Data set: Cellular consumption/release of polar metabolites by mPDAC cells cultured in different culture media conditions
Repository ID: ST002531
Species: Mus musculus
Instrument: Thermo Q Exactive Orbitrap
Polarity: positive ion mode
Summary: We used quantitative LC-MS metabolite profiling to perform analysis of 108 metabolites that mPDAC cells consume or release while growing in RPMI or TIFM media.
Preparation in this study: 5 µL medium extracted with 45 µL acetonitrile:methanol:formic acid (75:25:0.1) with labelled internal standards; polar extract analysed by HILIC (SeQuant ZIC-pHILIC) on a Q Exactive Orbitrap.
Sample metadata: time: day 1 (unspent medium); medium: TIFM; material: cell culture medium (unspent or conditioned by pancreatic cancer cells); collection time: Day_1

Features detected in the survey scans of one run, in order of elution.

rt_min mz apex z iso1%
8.69 305.177 4.4e4 - -
8.69 138.092 4.1e4 - -
8.71 143.082 5.0e5 - -
8.71 172.070 1.3e5 - -
8.71 215.034 9.4e4 - -
8.71 187.108 7.4e4 - -
8.71 394.354 6.6e4 - -
8.71 865.303 6.1e4 - -
8.71 142.087 6.0e4 - -
8.71 276.145 5.2e4 - -
8.71 152.102 3.8e4 - -
8.73 145.098 2.8e5 - -
8.73 149.111 6.5e4 - -
8.73 74.060 6.2e4 - -
8.73 235.166 6.1e4 - -
8.73 405.201 6.1e4 - -
8.73 184.109 5.7e4 - -
8.73 82.048 5.7e4 - -
8.73 104.076 5.0e4 - -
8.73 188.464 4.5e4 - -
8.73 172.110 4.5e4 - -
8.75 164.067 1.8e5 - -
8.75 139.018 1.6e5 - -
8.75 255.148 6.4e4 - -
8.75 129.076 4.6e4 - -
8.75 208.109 4.6e4 - -
8.77 156.077 5.0e5 - -
8.77 217.111 1.5e5 - -
8.77 104.080 7.8e4 - -
8.77 103.087 7.7e4 - -
8.77 326.197 6.0e4 - -
8.77 190.050 5.3e4 - -
8.77 419.317 5.2e4 - -
8.77 204.099 4.5e4 - -
8.77 257.163 4.4e4 - -
8.77 92.071 4.4e4 - -
8.79 162.098 1.4e5 - -
8.79 228.100 9.3e4 - -
8.79 131.163 8.0e4 - -
8.79 259.191 7.7e4 - -
8.79 638.078 7.6e4 - -
8.79 243.128 5.2e4 - -
8.79 211.089 4.6e4 - -
8.79 468.391 4.0e4 - -
8.79 408.369 3.7e4 - -
8.81 184.064 1.4e5 - -
8.81 234.118 1.3e5 - -
8.81 319.172 9.3e4 - -
8.81 183.078 4.7e4 - -
8.81 118.082 4.6e4 - -
8.83 122.027 1.8e5 - -
8.83 150.634 1.5e5 - -
8.83 189.088 1.2e5 - -
8.83 262.125 7.0e4 - -
8.83 106.075 6.4e4 - -
8.83 154.117 6.2e4 - -
8.83 192.144 5.1e4 - -
8.83 246.134 5.1e4 - -
8.83 416.216 5.1e4 - -
8.83 523.461 4.1e4 - -
8.83 229.119 4.1e4 - -
8.83 140.119 3.9e4 - -
8.85 168.077 4.2e5 - -
8.85 158.057 1.4e5 - -
8.85 211.130 1.3e5 - -
8.85 174.097 8.7e4 - -
8.85 198.190 7.0e4 - -
8.85 210.113 5.3e4 - -
8.85 238.200 5.0e4 - -
8.85 344.229 4.3e4 - -
8.85 286.734 3.9e4 - -
8.85 214.181 3.9e4 - -
8.87 289.153 4.3e5 - -
8.87 180.087 2.9e5 - -
8.87 300.260 1.7e5 - -
8.87 280.154 1.2e5 - -
8.87 197.151 8.4e4 - -
8.87 266.127 5.8e4 - -
8.87 279.160 5.5e4 - -
8.87 266.101 5.2e4 - -
8.87 177.070 5.0e4 - -
8.87 151.087 4.3e4 - -
8.87 299.157 3.9e4 - -
8.87 125.108 3.7e4 - -
8.87 311.315 3.6e4 - -
8.89 212.114 1.4e5 - -
8.89 263.136 1.3e5 - -
8.89 224.129 8.0e4 - -
8.89 89.079 4.7e4 - -
8.89 209.154 4.0e4 - -
8.91 272.126 7.1e4 - -
8.91 148.061 7.1e4 - -
8.91 220.064 5.7e4 - -
8.91 171.139 4.6e4 - -
8.93 357.136 1.4e5 - -
8.93 253.079 1.2e5 - -
8.93 147.077 5.5e4 - -
8.93 278.249 4.4e4 - -
8.93 213.113 4.3e4 - -
8.93 262.972 4.2e4 - -
8.93 127.922 4.2e4 - -
8.93 186.113 4.0e4 - -
8.95 203.016 3.2e5 - -
8.95 260.975 9.0e4 - -
8.95 183.116 8.0e4 - -
8.95 337.135 7.8e4 - -
8.95 141.066 4.3e4 - -
8.97 320.167 6.4e5 - -
8.97 205.069 2.6e5 - -
8.97 238.992 2.0e5 - -
8.97 302.156 5.1e4 - -
8.97 108.069 4.7e4 - -
8.97 480.955 4.4e4 - -
8.97 319.164 4.1e4 - -
8.99 687.203 2.7e5 - -
8.99 131.082 1.1e5 - -
8.99 302.137 7.0e4 - -
8.99 722.979 6.7e4 - -
8.99 240.990 6.2e4 - -
8.99 115.123 4.9e4 - -
8.99 159.524 4.9e4 - -
8.99 222.060 4.7e4 - -
9.01 720.020 1.8e5 - -
9.01 181.034 1.3e5 - -
9.01 376.898 7.0e4 - -
9.01 720.982 5.8e4 - -
9.01 726.972 4.2e4 - -
9.01 583.174 4.2e4 - -
9.03 159.052 1.8e5 - -
9.03 716.026 1.8e5 - -
9.03 722.017 1.1e5 - -
9.03 176.078 7.7e4 - -
9.03 354.337 4.1e4 - -
9.03 125.091 3.7e4 - -
9.05 124.071 1.0e6 - -
9.05 284.107 9.6e4 - -
9.05 361.088 4.0e4 - -
9.07 338.051 1.0e5 - -
9.07 213.095 7.3e4 - -
9.07 553.868 3.9e4 - -
9.09 353.233 1.3e5 - -
9.09 265.159 5.9e4 - -
9.09 871.078 5.0e4 - -
9.09 184.074 4.9e4 - -
9.09 607.062 4.5e4 - -
9.11 874.075 9.6e4 - -
9.11 340.048 9.5e4 - -
9.11 226.069 9.2e4 - -
9.11 876.071 6.9e4 1 61
9.11 605.064 5.1e4 - -
9.11 342.045 4.2e4 - -
9.11 318.301 3.9e4 - -
9.11 198.011 3.9e4 - -
9.13 717.062 7.3e5 - -
9.13 709.074 6.3e5 1 10
9.13 719.059 3.2e5 - -
9.13 707.076 1.4e5 - -
9.13 721.056 1.1e5 - -
9.13 552.061 1.0e5 - -
9.13 872.077 8.5e4 - -
9.13 79.229 6.3e4 - -
9.13 499.058 6.2e4 - -
9.13 177.044 5.6e4 - -
9.13 501.056 4.8e4 - -
9.13 79.451 4.7e4 - -
9.13 79.007 4.7e4 - -
9.13 444.058 4.4e4 - -
9.13 194.010 4.1e4 - -
9.13 408.369 4.0e4 - -
9.13 448.052 3.7e4 - -
9.15 873.076 9.6e4 - -
9.15 446.054 7.3e4 - -
9.15 336.054 7.0e4 - -
9.15 179.041 6.1e4 - -
9.15 313.984 5.8e4 - -
9.15 172.153 5.5e4 - -
9.15 555.057 4.6e4 - -
9.15 497.061 4.4e4 - -
9.15 285.048 3.7e4 - -
9.15 183.113 3.7e4 - -
9.17 875.073 7.5e4 - -
9.17 554.058 7.0e4 - -
9.19 122.079 6.6e4 - -
9.19 718.058 4.5e4 - -
9.19 875.553 3.8e4 - -
9.21 718.023 2.6e5 - -
9.21 220.119 1.6e5 - -
9.21 179.104 1.1e5 - -
9.21 252.145 1.0e5 - -
9.21 122.069 7.5e4 - -
9.23 227.125 5.2e5 - -
9.23 212.114 4.9e5 - -
9.23 254.116 3.8e5 - -
9.23 171.070 3.1e5 - -
9.23 301.075 2.5e5 - -
9.23 214.100 2.0e5 - -
9.23 212.087 1.9e5 - -
9.23 209.073 1.7e5 - -
9.23 313.177 1.6e5 - -
9.23 135.067 1.2e5 - -
9.23 120.059 8.3e4 - -
9.23 204.107 4.9e4 - -
9.25 119.072 9.3e5 - -
9.25 244.080 8.2e5 - -
9.25 131.092 7.4e5 - -
9.25 136.079 5.4e5 - -
9.25 285.169 2.4e5 - -
9.25 271.143 2.2e5 - -
9.25 261.122 2.1e5 - -
9.25 236.105 1.9e5 - -
9.25 168.139 1.9e5 - -
9.25 383.117 1.6e5 - -
9.25 129.104 1.5e5 - -
9.25 315.159 1.4e5 - -
9.25 139.087 1.3e5 - -
9.25 250.100 1.3e5 - -
9.25 222.113 1.1e5 - -
9.25 94.053 7.4e4 - -
9.27 276.197 1.1e6 1 18
9.27 147.115 9.3e5 - -
9.27 234.078 8.9e5 - -
9.27 307.027 6.4e5 - -
9.27 149.115 2.2e5 - -
9.27 164.068 2.0e5 - -
9.27 306.031 1.7e5 - -
9.27 310.311 1.4e5 - -
9.27 80.948 1.3e5 - -
9.27 347.214 1.3e5 - -
9.27 385.151 1.1e5 - -
9.27 138.080 7.9e4 - -
9.29 156.057 3.0e5 - -
9.29 120.052 1.8e5 - -
9.29 358.198 1.8e5 - -
9.29 123.041 1.4e5 - -
9.29 163.108 1.2e5 - -
9.31 332.148 8.7e5 1 13
9.31 164.030 3.8e5 - -
9.31 385.004 3.3e5 - -
9.31 386.147 3.1e5 - -
9.33 121.063 3.7e5 - -
9.39 163.094 8.5e5 - -
9.51 75.486 9.9e5 - -
9.53 78.100 9.3e5 - -
9.53 80.150 8.3e5 - -
9.57 73.918 8.5e5 - -
9.58 74.221 1.0e6 - -
9.58 82.284 1.0e6 - -
9.64 115.983 9.8e5 - -
9.74 130.160 9.3e5 - -
9.76 668.166 5.5e5 - -
9.78 82.647 4.1e5 - -
9.80 358.105 8.8e5 - -
9.80 85.048 4.6e5 - -
9.82 141.114 8.3e5 - -
9.82 188.468 6.4e5 - -
9.82 119.329 5.0e5 - -
9.82 74.201 3.5e5 - -
9.84 130.064 8.4e5 - -
9.84 506.434 5.8e5 - -
9.86 298.163 9.4e5 - -
9.86 106.087 6.8e5 - -
9.86 158.611 6.2e5 - -
9.86 72.399 3.7e5 - -
9.86 85.195 3.6e5 - -
9.88 343.098 7.2e5 - -
9.88 105.085 6.8e5 - -
9.88 753.780 6.4e5 - -
9.88 164.785 5.6e5 - -
9.88 102.055 5.5e5 - -
9.88 358.165 5.1e5 - -
9.88 149.517 5.1e5 - -
9.88 250.887 4.9e5 - -
9.88 117.521 4.8e5 - -
9.88 127.021 4.6e5 - -
9.88 184.731 4.3e5 - -
9.88 201.666 3.4e5 - -
9.90 147.054 9.9e5 - -
9.90 147.098 7.7e5 - -
9.90 128.011 4.6e5 - -
9.90 115.964 3.6e5 - -
9.90 85.190 3.6e5 - -
9.92 148.004 6.5e5 - -
9.92 94.786 4.0e5 - -
9.92 108.151 3.4e5 - -
9.92 74.540 2.6e5 - -
9.94 315.199 9.2e5 - -
9.94 662.520 5.2e5 - -
9.94 376.052 5.1e5 - -
9.94 260.136 4.3e5 - -
9.94 85.261 2.7e5 - -
9.96 131.022 8.0e5 - -
9.96 424.009 6.5e5 - -
9.96 865.328 4.8e5 - -
9.96 241.155 4.5e5 - -
9.96 432.239 3.9e5 - -
9.98 355.369 3.1e5 - -
10.00 124.087 7.3e5 - -
10.00 128.023 3.4e5 - -
10.02 129.066 4.6e5 - -
10.02 779.084 2.1e5 - -
10.02 85.179 1.5e5 - -
10.04 459.187 4.2e5 - -
10.04 99.056 3.9e5 - -
10.04 132.118 3.8e5 - -
10.04 164.092 2.6e5 - -
10.04 172.061 2.0e5 - -
10.06 460.195 9.8e5 - -
10.06 172.097 5.2e5 - -
10.06 398.034 3.4e5 - -
10.06 186.107 2.7e5 - -
10.06 95.061 2.2e5 - -
10.06 271.394 2.1e5 - -
10.06 188.468 2.0e5 - -
10.06 185.092 2.0e5 - -
10.08 127.087 3.2e5 - -
10.08 401.038 3.2e5 - -
10.08 179.084 3.0e5 - -
10.08 553.866 2.6e5 - -
10.08 205.905 1.9e5 - -
10.08 130.063 1.6e5 - -
10.08 201.665 1.4e5 - -
10.08 206.235 1.2e5 - -
10.10 155.043 5.2e5 - -
10.10 204.124 4.9e5 - -
10.10 283.123 2.6e5 - -
10.12 161.094 2.8e5 - -
10.12 104.061 2.6e5 - -
10.12 212.053 1.9e5 - -
10.13 104.067 7.4e5 - -
10.13 219.077 3.4e5 - -
10.13 104.080 3.3e5 - -
10.13 131.082 2.8e5 - -
10.13 158.154 2.7e5 - -
10.13 145.098 2.4e5 - -
10.13 196.092 2.1e5 - -
10.13 400.245 1.7e5 - -
10.13 411.564 1.3e5 - -
10.15 90.074 3.0e5 - -
10.15 166.108 2.1e5 - -
10.15 313.177 2.0e5 - -
10.15 154.045 1.9e5 - -
10.15 280.093 1.2e5 - -
10.17 157.098 1.0e6 - -
10.17 207.125 4.3e5 - -
10.17 169.986 4.0e5 - -
10.17 151.008 2.8e5 - -
10.17 286.153 2.1e5 - -
10.17 267.098 2.0e5 - -
10.17 173.121 1.5e5 - -
10.17 168.097 1.4e5 - -
10.17 123.041 1.2e5 - -
10.19 128.071 8.5e5 - -
10.19 174.076 4.0e5 - -
10.19 193.134 2.2e5 - -
10.19 342.203 2.1e5 - -
10.19 248.135 1.7e5 - -
10.21 227.125 1.0e6 - -
10.21 134.082 7.5e5 - -
10.21 219.098 4.6e5 - -
10.21 147.072 4.2e5 - -
10.21 105.068 3.7e5 - -
10.21 125.071 2.8e5 - -
10.23 104.075 6.9e5 - -
10.23 159.057 1.3e5 - -
10.23 80.050 7.1e4 - -
10.25 105.043 5.1e5 - -
10.25 130.107 4.2e5 - -
10.25 203.184 2.8e5 - -
10.27 146.082 7.7e5 - -
10.27 315.159 7.2e5 1 23
10.27 318.125 3.9e5 - -
10.27 210.138 3.7e5 - -
10.27 150.087 2.9e5 - -
10.29 185.129 1.7e5 - -
10.31 115.070 2.8e5 - -
10.31 292.153 2.7e5 - -
10.33 98.984 7.7e5 - -
10.33 77.043 5.3e5 - -
10.35 159.521 8.4e5 - -
10.35 166.027 7.4e5 - -
10.35 119.328 4.1e5 - -
10.35 107.608 3.9e5 - -
10.35 662.521 3.5e5 - -
10.35 395.815 2.6e5 - -
10.35 85.261 2.2e5 - -
10.37 427.107 9.6e5 - -
10.37 148.043 5.3e5 - -
10.37 250.889 4.8e5 - -
10.37 136.105 3.7e5 - -
10.37 216.327 3.7e5 - -
10.37 158.611 3.6e5 - -
10.37 149.337 3.6e5 - -
10.37 128.710 3.5e5 - -
10.37 71.804 3.2e5 - -
10.37 99.431 2.9e5 - -
10.37 227.563 2.8e5 - -
10.37 85.214 2.6e5 - -
10.39 263.050 9.6e5 - -
10.39 301.128 9.4e5 - -
10.39 353.109 7.1e5 - -
